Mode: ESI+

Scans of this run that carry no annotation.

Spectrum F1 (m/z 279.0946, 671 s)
ProductMz;Rel. Int.
121.0274;125
136.9534;69
149.0229;516
150.9807;96
153.9557;97
173.0493;133
176.9821;197
194.9961;180
219.0567;468
279.0945;999

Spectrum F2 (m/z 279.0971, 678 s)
ProductMz;Rel. Int.
149.0210;862
150.0239;296
153.9578;305
171.0325;260
176.9821;999
176.9933;374
194.9943;465
219.0570;926
220.0619;315
236.0334;287

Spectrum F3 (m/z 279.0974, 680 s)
ProductMz;Rel. Int.
136.9582;123
149.0253;160
153.9556;121
171.0352;112
176.9829;201
194.9927;105
201.0479;102
202.9959;74
219.0585;282
279.0935;999

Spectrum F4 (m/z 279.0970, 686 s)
ProductMz;Rel. Int.
147.0360;81
149.0225;530
150.0260;92
153.9570;139
176.9830;247
196.0016;93
201.0475;92
218.0135;78
219.0569;258
279.0938;999

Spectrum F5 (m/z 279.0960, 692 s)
ProductMz;Rel. Int.
149.0234;565
150.0216;176
153.9574;350
167.0315;201
167.9853;210
173.0518;149
176.9838;642
219.0564;414
220.0652;220
279.0951;999

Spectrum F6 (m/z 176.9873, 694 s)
ProductMz;Rel. Int.
103.0556;462
124.9987;759
134.9341;407
137.0413;980
143.0127;389
148.9907;999
149.9846;444
150.9611;500
153.9532;574
164.0004;444

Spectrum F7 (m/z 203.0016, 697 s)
ProductMz;Rel. Int.
84.9613;999
90.9471;396
102.9438;309
114.9635;270
148.9607;396
150.9686;349
151.9794;428
156.0841;285
169.1053;270
177.9539;436

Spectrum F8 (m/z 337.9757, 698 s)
ProductMz;Rel. Int.
171.0959;257
196.9359;389
202.0994;250
225.8905;360
226.8916;999
276.9033;250
280.8989;404
296.6964;301
296.9258;272
319.2345;470

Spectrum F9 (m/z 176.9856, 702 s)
ProductMz;Rel. Int.
84.9576;491
97.0040;270
100.9668;222
124.9995;436
135.9246;222
137.0388;999
138.0349;452
148.9963;254
150.9554;262
151.9690;293

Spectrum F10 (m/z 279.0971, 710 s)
ProductMz;Rel. Int.
136.9623;95
149.0254;169
153.9571;101
173.0523;147
176.9847;314
177.9834;92
179.0005;62
219.0556;341
236.0350;85
279.0930;999

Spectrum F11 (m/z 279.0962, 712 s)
ProductMz;Rel. Int.
88.9696;47
128.0632;86
149.0236;335
153.9577;82
176.9852;153
177.9823;73
179.0006;61
194.9951;80
219.0555;359
279.0933;999

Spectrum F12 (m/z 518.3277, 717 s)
ProductMz;Rel. Int.
84.0802;221
121.0966;234
184.0639;357
184.0711;506
190.9688;234
335.2587;999
341.8221;234
456.8833;246
462.8810;266
516.3748;227
